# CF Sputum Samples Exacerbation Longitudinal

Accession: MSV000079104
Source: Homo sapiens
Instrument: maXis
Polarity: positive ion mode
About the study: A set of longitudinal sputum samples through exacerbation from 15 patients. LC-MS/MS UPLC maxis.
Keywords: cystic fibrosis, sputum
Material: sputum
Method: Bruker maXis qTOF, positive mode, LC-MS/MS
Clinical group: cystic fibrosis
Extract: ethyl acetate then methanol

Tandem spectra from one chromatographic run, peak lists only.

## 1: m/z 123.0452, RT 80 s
116.9311  380,
108.0775  380,
106.9640  999,
106.0665  388,
105.0677  446,
104.9433  578,
104.0096  305,
103.0537  578,
98.0609  380,
97.9623  438,
88.9539  636

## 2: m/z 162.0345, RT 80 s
152.0063  257,
142.9864  310,
140.9879  314,
133.9806  903,
132.0794  397,
132.0511  510,
128.0606  297,
124.9744  999,
115.9690  537,
114.0375  266,
106.9643  741,
105.0344  493,
101.9487  523,
97.9592  589

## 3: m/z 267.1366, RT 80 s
234.9648  193,
234.9403  229,
230.9324  193,
225.9379  199,
221.9471  241,
221.9250  202,
212.9299  205,
147.1116  293,
134.9424  302,
120.0817  999,
118.0680  226,
110.0717  257,
103.0740  217,
103.0560  223

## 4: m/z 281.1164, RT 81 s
265.9008  196,
245.0795  194,
228.9232  296,
209.0652  196,
200.0728  180,
195.9729  191,
188.0744  215,
172.0807  280,
149.0616  187,
136.0771  238,
131.0495  208,
120.0824  999,
116.0740  203,
103.0539  191

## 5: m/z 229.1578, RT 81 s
212.9207  867,
211.0604  503,
210.9910  450,
210.1218  490,
209.9385  483,
186.9657  695,
163.9408  582,
162.9317  476,
147.0661  450,
141.9584  450,
132.0528  503,
126.0931  840,
117.9362  437,
116.0694  999

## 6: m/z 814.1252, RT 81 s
778.6313  58,
660.7390  52,
639.1461  53,
604.8472  55,
581.3273  45,
559.9067  53,
556.0331  45,
551.7568  50,
354.1661  52,
320.1196  50,
249.0632  131,
194.0997  164,
193.0974  999,
193.0032  45

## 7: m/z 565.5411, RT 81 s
536.9911  557,
502.9864  566,
498.9732  539,
463.2408  566,
459.8716  539,
448.4291  610,
421.3805  637,
389.8951  619,
379.1229  530,
361.9727  690,
359.1347  681,
350.8816  548,
347.0746  725,
205.0979  999

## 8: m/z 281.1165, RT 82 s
200.0729  206,
188.0722  188,
182.0632  136,
175.0898  253,
159.0948  128,
157.0653  139,
131.0495  149,
130.0650  192,
126.0919  206,
120.0818  999,
116.0698  212,
103.0547  285,
97.0623  128,
91.0564  233

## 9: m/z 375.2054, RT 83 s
356.8912  94,
354.8871  86,
306.9164  75,
206.1014  74,
205.0969  97,
198.9568  84,
193.0950  81,
190.0781  91,
189.0741  124,
188.0726  999,
154.0869  85,
146.0595  158,
126.0930  209,
121.1106  90

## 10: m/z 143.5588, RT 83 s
141.0592  227,
134.9460  355,
133.9814  208,
132.0509  225,
128.0493  155,
126.0920  999,
124.9769  170,
123.0451  227,
118.0671  264,
117.0602  215,
115.9711  412,
115.0522  336,
97.9585  162,
88.9551  300

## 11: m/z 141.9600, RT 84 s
129.0602  394,
128.9404  367,
128.0493  586,
126.0950  632,
121.9948  641,
118.0637  385,
117.0609  605,
115.0554  999,
112.9858  422,
102.0461  247

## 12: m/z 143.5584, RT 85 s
134.9436  335,
133.9816  413,
132.0494  346,
127.0995  452,
126.0943  597,
124.9770  369,
118.0667  592,
117.0694  999,
116.0583  452,
115.9696  675,
115.0567  965,
106.9644  346,
103.0558  435,
97.9563  391
